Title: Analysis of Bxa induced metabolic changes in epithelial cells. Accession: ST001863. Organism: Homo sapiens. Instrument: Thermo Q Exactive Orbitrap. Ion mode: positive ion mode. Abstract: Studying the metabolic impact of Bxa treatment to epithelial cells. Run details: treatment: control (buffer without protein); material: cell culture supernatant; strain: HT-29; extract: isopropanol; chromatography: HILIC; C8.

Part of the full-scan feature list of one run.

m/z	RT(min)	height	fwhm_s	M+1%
393.147	8.41	1.3e5	2	16
632.235	8.41	8.5e4	1	20
430.129	8.41	4.5e4	2	-
669.217	8.41	3.5e4	1	26
160.097	8.41	3.1e4	3	-
330.065	8.41	2.9e4	2	-
740.254	8.42	1.8e5	1	28
620.710	8.42	1.6e5	1	52
517.140	8.42	8.8e4	2	18
628.697	8.42	7.5e4	1	42
748.241	8.42	4.9e4	1	-
509.153	8.42	4.7e4	1	-
740.756	8.42	4.6e4	1	112
501.668	8.42	4.5e4	1	-
408.147	8.42	2.5e4	2	-
756.228	8.42	2.3e4	1	24
748.742	8.42	2.0e4	1	-
371.165	8.43	1.7e5	2	13
184.060	8.43	4.4e4	1	-
609.719	8.43	2.9e4	2	-
737.247	8.43	2.3e4	1	-
617.703	8.43	2.2e4	1	-
349.183	8.44	7.2e4	2	14
148.097	8.44	5.3e4	7	-
718.272	8.44	3.4e4	2	28
118.086	8.44	1.7e5	4	-
240.088	8.45	1.4e5	4	-
183.076	8.45	1.0e5	2	10
473.176	8.45	1.0e5	5	-
258.074	8.45	4.7e4	5	-
173.454	8.45	3.3e4	4	-
696.290	8.45	2.8e4	5	-
240.089	8.45	1.2e5	5	-
256.061	8.45	4.8e4	4	-
259.071	8.45	3.9e4	5	-
364.183	8.45	3.6e4	5	-
240.102	8.46	9.2e4	3	-
240.084	8.46	4.5e4	4	-
190.119	8.46	3.1e4	4	-
256.080	8.46	2.3e4	4	-
690.273	8.46	2.0e4	4	-
457.227	8.46	2.0e4	4	-
173.092	8.46	5.0e4	3	-
183.076	8.47	1.3e5	2	8
708.246	8.47	8.4e4	4	-
473.167	8.47	3.5e4	3	22
217.115	8.47	3.4e4	3	-
246.073	8.47	2.5e4	3	-
172.108	8.47	2.3e4	3	-
166.050	8.47	2.3e4	4	-
84.044	8.47	1.9e5	4	4
492.144	8.47	2.1e4	4	-
274.033	8.48	4.1e4	4	-
354.627	8.48	3.5e4	3	34
173.452	8.48	3.3e4	3	-
474.180	8.48	2.3e4	5	-
129.066	8.48	1.9e4	4	-
241.093	8.48	1.7e5	5	-
159.076	8.48	1.6e5	3	6
393.210	8.48	4.2e4	3	-
710.242	8.48	3.6e4	3	-
89.071	8.48	3.6e4	4	-
730.228	8.48	3.0e4	3	29
709.249	8.48	2.8e4	4	-
302.066	8.48	2.1e4	6	-
315.060	8.49	1.1e5	5	11
491.140	8.49	8.6e4	4	-
220.120	8.49	6.0e4	3	-
189.123	8.49	5.2e4	3	-
493.136	8.49	2.7e4	4	-
495.158	8.50	9.0e4	6	19
257.067	8.50	6.5e4	5	-
415.192	8.50	3.6e4	4	-
146.081	8.51	9.7e4	5	8
513.122	8.51	2.5e4	5	-
414.196	8.51	2.7e4	2	-
198.085	8.52	7.0e4	4	-
617.702	8.52	3.9e4	2	51
737.247	8.52	3.7e4	1	46
609.719	8.52	3.5e4	2	50
498.158	8.52	2.7e4	2	-
756.228	8.52	2.1e4	2	35
197.090	8.52	1.1e5	2	8
628.697	8.52	9.6e4	2	60
517.140	8.52	9.4e4	2	17
278.052	8.52	9.1e4	4	-
740.756	8.52	8.4e4	2	65
748.241	8.52	5.1e4	1	72
169.058	8.52	5.1e4	8	-
509.153	8.52	5.0e4	2	46
213.064	8.52	2.2e4	2	-
337.042	8.52	2.2e4	10	-
175.108	8.53	1.4e5	4	10
501.668	8.53	9.9e4	2	-
381.622	8.53	4.9e4	2	35
170.092	8.53	2.5e4	5	-
408.147	8.53	2.1e4	5	-
669.217	8.53	2.0e4	2	-
123.080	8.53	7.7e4	5	-
330.065	8.53	3.0e4	9	-
430.129	8.53	2.7e4	4	18
144.982	8.54	6.4e4	4	-
163.123	8.54	3.5e4	4	12
218.138	8.54	2.5e4	14	18
203.081	8.55	9.9e4	17	-
154.059	8.55	4.3e4	5	-
136.048	8.55	2.7e4	6	-
100.112	8.55	2.3e4	14	-
191.040	8.56	4.7e4	10	-
216.063	8.57	3.8e4	3	-
298.101	8.57	2.7e4	4	-
163.133	8.57	1.2e5	7	-
228.098	8.57	4.9e4	4	12
399.251	8.57	2.9e4	14	-
276.119	8.59	1.2e5	4	11
123.080	8.59	8.2e4	17	-
152.071	8.59	4.8e4	6	12
526.432	8.59	2.3e4	33	-
74.096	8.59	1.1e5	11	-
204.123	8.60	1.4e5	1	-
140.068	8.60	3.3e4	10	-
511.328	8.60	2.7e4	5	24
316.321	8.60	1.2e5	34	-
203.081	8.60	1.1e5	18	-
242.077	8.60	5.3e4	5	-
434.189	8.60	5.0e4	5	-
250.178	8.60	3.8e4	11	-
228.196	8.60	3.6e4	33	18
188.979	8.60	2.0e4	11	-
364.003	8.60	1.9e4	10	-
171.084	8.61	4.7e4	14	-
142.991	8.61	4.5e4	10	-
140.996	8.61	9.8e4	3	-
152.071	8.61	4.8e4	8	-
102.128	8.61	4.3e4	35	-
163.965	8.61	3.8e4	10	-
146.980	8.61	3.2e4	33	-
306.895	8.61	3.0e4	8	-
161.970	8.62	9.5e4	7	-
118.065	8.62	3.7e4	33	-
353.117	8.62	2.9e4	15	-
171.186	8.62	2.1e4	34	-
143.959	8.63	1.7e5	11	3
116.972	8.63	3.4e4	11	-
347.156	8.63	1.4e5	4	13
369.138	8.63	2.1e4	5	18
140.996	8.64	1.1e5	5	-
226.951	8.64	3.0e4	9	-
238.907	8.64	2.3e4	9	-
104.071	8.64	1.2e5	4	-
130.050	8.65	1.7e5	4	-
226.105	8.65	5.3e4	4	12
144.102	8.66	5.1e4	5	-
161.969	8.67	8.4e4	3	-
156.102	8.67	5.8e4	1	-
168.099	8.68	2.8e4	3	-
86.096	8.68	1.2e5	15	-
140.962	8.69	2.4e4	10	-
248.149	8.69	2.0e4	3	-
454.110	8.69	7.2e4	19	-
83.060	8.69	3.9e4	3	-
296.046	8.69	3.3e4	10	-
100.076	8.69	2.4e4	36	-
272.945	8.69	2.1e4	2	-
130.017	8.70	1.0e5	1	-
262.165	8.71	3.8e4	4	15
330.301	8.71	2.9e4	34	-
257.939	8.71	9.1e4	7	10
73.532	8.71	8.6e4	1	-
197.041	8.71	2.1e4	3	-
130.086	8.72	1.5e5	4	5
215.051	8.72	5.0e4	9	12
82.014	8.72	1.3e5	2	-
182.963	8.72	2.1e4	6	-
286.089	8.73	5.9e4	7	15
354.064	8.73	2.0e4	6	-
314.954	8.73	8.0e4	4	-
129.022	8.73	7.5e4	8	-
365.932	8.73	3.1e4	6	-
268.014	8.73	2.0e4	6	-
268.961	8.74	1.0e5	8	25
291.977	8.74	6.6e4	8	24
268.948	8.74	5.7e4	4	-
382.929	8.74	5.6e4	4	-
410.924	8.74	5.4e4	4	-
244.998	8.74	4.0e4	5	22
366.928	8.74	3.5e4	5	-
382.941	8.74	3.4e4	6	-
315.955	8.74	3.2e4	4	-
288.956	8.74	3.2e4	5	26
496.909	8.74	3.1e4	4	-
383.930	8.74	2.8e4	4	-
245.995	8.74	2.7e4	4	-
200.973	8.74	2.7e4	6	24
142.035	8.74	2.7e4	8	-
316.951	8.74	2.5e4	5	29
425.953	8.74	2.3e4	4	46
357.978	8.74	2.3e4	6	30
424.956	8.74	2.3e4	4	-
497.910	8.74	2.2e4	4	-
218.984	8.74	2.2e4	5	-
356.981	8.74	2.2e4	5	-
124.041	8.74	2.2e4	7	-
341.965	8.74	2.0e4	5	-
296.943	8.74	2.0e4	5	-
73.532	8.75	1.4e5	6	-
82.537	8.75	7.7e4	6	-
323.091	8.75	5.6e4	8	13
309.975	8.75	5.2e4	5	-
384.926	8.75	3.5e4	4	39
400.939	8.75	3.2e4	4	43
287.960	8.75	3.2e4	4	-
411.925	8.75	2.9e4	4	-
412.921	8.75	2.7e4	4	44
74.530	8.75	2.4e4	3	-
498.907	8.75	2.3e4	3	47
300.075	8.75	2.1e4	7	-
269.949	8.75	2.0e4	4	-
250.950	8.75	1.8e5	8	21
100.024	8.75	1.3e5	7	11
286.959	8.75	8.4e4	4	-
169.046	8.75	7.9e4	8	6
364.931	8.75	7.0e4	6	-
355.980	8.75	5.4e4	4	-
423.955	8.75	4.5e4	4	-
311.971	8.75	3.1e4	6	33
332.964	8.75	2.5e4	5	-
226.987	8.75	2.4e4	5	22
270.946	8.75	2.1e4	5	25
82.014	8.76	1.6e5	5	11
146.030	8.76	1.2e5	8	-
310.976	8.76	2.0e4	4	-
74.096	8.76	1.1e5	7	-
210.072	8.76	2.0e4	10	-
239.016	8.77	3.6e4	10	-
162.112	8.78	7.3e4	2	-
166.053	8.79	7.6e4	7	-
438.379	8.80	2.2e4	34	-
158.027	8.81	1.0e5	42	-
289.293	8.83	5.5e4	35	-
248.149	8.83	2.8e4	4	-
318.938	8.83	3.7e4	11	27
148.133	8.83	3.1e4	3	-
317.325	8.83	2.5e4	33	-
104.107	8.84	1.6e5	4	-
141.066	8.84	7.6e4	1	-
262.180	8.86	3.3e4	34	-
410.121	8.87	1.8e5	5	18
143.997	8.87	1.2e5	1	-
152.036	8.87	1.2e5	4	-
380.908	8.88	2.4e4	5	27
184.094	8.90	2.0e4	5	-
334.915	8.90	2.6e4	10	-
353.947	8.90	2.2e4	6	28
163.110	8.90	2.1e4	5	-
152.947	8.91	8.3e4	2	-
266.928	8.92	9.3e4	10	11
257.977	8.92	4.9e4	9	12
240.967	8.92	3.9e4	8	17
302.135	8.92	3.2e4	4	17
216.951	8.93	6.5e4	9	-
346.909	8.93	2.6e4	9	-
328.898	8.94	3.2e4	8	-
198.940	8.94	2.5e4	9	-
273.917	8.95	2.1e4	10	-
104.107	8.95	9.9e4	2	-
369.925	8.95	3.6e4	8	13
138.055	8.96	9.5e4	2	-
74.096	8.96	9.2e4	5	-
97.991	8.96	3.4e4	10	-
458.856	8.96	2.7e4	8	-
168.016	8.96	2.6e4	11	-
232.928	8.97	2.0e5	9	-
339.069	8.97	2.1e4	10	-
385.902	8.98	4.2e4	8	-
396.886	8.98	3.8e4	10	-
282.905	8.98	1.9e5	20	-
138.055	8.98	1.0e5	2	9
344.876	8.98	8.1e4	10	7
474.834	8.98	3.5e4	9	16
298.042	8.98	2.8e4	19	-
104.107	8.99	8.8e4	6	-
296.046	8.99	4.1e4	13	-
412.863	8.99	3.8e4	19	-
102.970	8.99	2.9e4	11	-
90.526	8.99	2.6e4	10	-
273.955	8.99	2.1e4	8	-
259.937	8.99	2.0e4	9	-
152.947	8.99	1.2e5	6	-
362.886	8.99	3.6e4	8	-
70.013	8.99	2.8e4	12	-
81.520	9.01	7.3e4	11	-
156.042	9.01	2.6e4	7	-
129.979	9.02	5.9e4	8	-
245.150	9.02	9.2e4	4	13
189.135	9.03	3.9e4	3	-
140.068	9.03	1.0e5	3	-
119.083	9.07	5.1e4	6	-
156.042	9.07	1.3e5	5	5
235.165	9.08	1.5e5	3	9
202.039	9.08	6.1e4	5	-
286.140	9.10	3.1e4	6	-
309.138	9.10	2.8e4	4	19
81.520	9.10	4.8e4	10	-
139.098	9.11	9.8e4	4	7
480.851	9.15	2.1e4	20	-
265.177	9.15	1.2e5	7	-
203.081	9.16	1.1e5	22	-
128.019	9.16	1.0e5	3	-
220.935	9.16	5.9e4	11	-
350.893	9.16	5.4e4	20	-
163.133	9.17	1.2e5	16	10
296.046	9.17	7.2e4	9	-
255.047	9.17	2.7e4	9	-
152.071	9.18	3.9e4	10	-
185.115	9.18	2.0e4	10	-
163.133	9.19	1.3e5	20	10
74.096	9.19	1.0e5	18	5
151.035	9.19	9.6e4	2	-
288.922	9.19	3.8e4	10	-
141.000	9.19	3.5e4	13	-
418.880	9.19	2.4e4	10	-
171.085	9.20	3.4e4	9	-
269.063	9.20	3.9e4	5	-
151.035	9.22	8.4e4	4	-
158.027	9.23	1.1e5	4	-
482.405	9.23	2.6e4	12	-
250.178	9.23	2.4e4	8	20
195.123	9.23	2.3e4	13	-
124.087	9.23	2.0e4	10	-
320.005	9.23	1.9e4	5	-
263.013	9.24	3.1e4	6	-
278.978	9.24	2.8e4	6	-
107.070	9.24	2.4e4	10	-
203.081	9.24	1.1e5	2	-
158.027	9.24	1.0e5	6	-
309.138	9.24	2.5e4	4	-
231.116	9.25	2.4e4	13	-
367.183	9.26	1.8e5	2	12
197.101	9.26	8.7e4	1	-
175.114	9.27	6.0e4	1	-
264.143	9.27	3.3e4	3	-
411.012	9.27	2.1e4	3	-
130.097	9.28	8.6e4	2	-
343.024	9.28	4.0e4	8	8
281.054	9.29	5.8e4	8	9
437.258	9.29	1.5e5	5	14
409.160	9.29	2.9e4	7	-
132.077	9.30	6.0e4	7	-
243.094	9.30	3.6e4	7	14
158.092	9.30	1.8e5	6	-
157.108	9.30	5.2e4	2	7
219.083	9.30	3.6e4	9	-
277.082	9.30	2.0e4	8	-
179.090	9.31	5.9e4	6	8
350.228	9.31	4.6e4	5	-
241.061	9.31	4.1e4	5	12
116.071	9.31	1.3e5	4	-
213.066	9.31	2.3e4	6	-
583.272	9.31	2.3e4	5	-
130.097	9.32	1.6e5	2	6
523.343	9.32	1.4e5	4	20
387.178	9.32	1.2e5	5	11
545.325	9.32	7.5e4	4	20
561.290	9.32	7.0e4	4	16
339.149	9.32	3.6e4	4	18
697.454	9.32	3.4e4	3	26
719.436	9.32	3.3e4	3	24
735.401	9.32	2.8e4	3	22
213.075	9.33	2.6e4	7	-
157.108	9.33	5.8e4	2	-
177.123	9.34	7.6e4	7	8
158.117	9.34	1.7e5	1	-
318.214	9.34	1.1e5	4	11
175.123	9.35	1.6e5	4	-
175.127	9.35	3.4e4	2	-
363.247	9.35	2.4e4	4	18
74.096	9.36	6.7e4	2	-
175.114	9.37	1.0e5	5	-
322.155	9.37	3.9e4	4	11
175.126	9.37	3.7e4	7	-
176.116	9.37	1.9e5	7	-
148.043	9.37	4.1e4	4	-
542.247	9.37	2.5e4	4	23
409.205	9.38	4.9e4	12	-
332.230	9.39	1.9e5	4	13
132.102	9.39	1.3e5	12	-
156.073	9.39	2.6e4	2	-
368.136	9.40	3.0e4	7	-
352.171	9.40	2.7e4	7	-
370.155	9.41	5.5e4	6	19
304.640	9.42	2.6e4	3	28
240.029	9.42	1.9e5	8	-
607.269	9.42	5.5e4	4	27
156.073	9.43	3.0e4	3	-
304.138	9.43	1.1e5	4	6
262.011	9.43	4.4e4	7	-
203.081	9.44	9.9e4	20	-
245.150	9.44	6.4e4	5	-
74.096	9.45	7.9e4	9	6
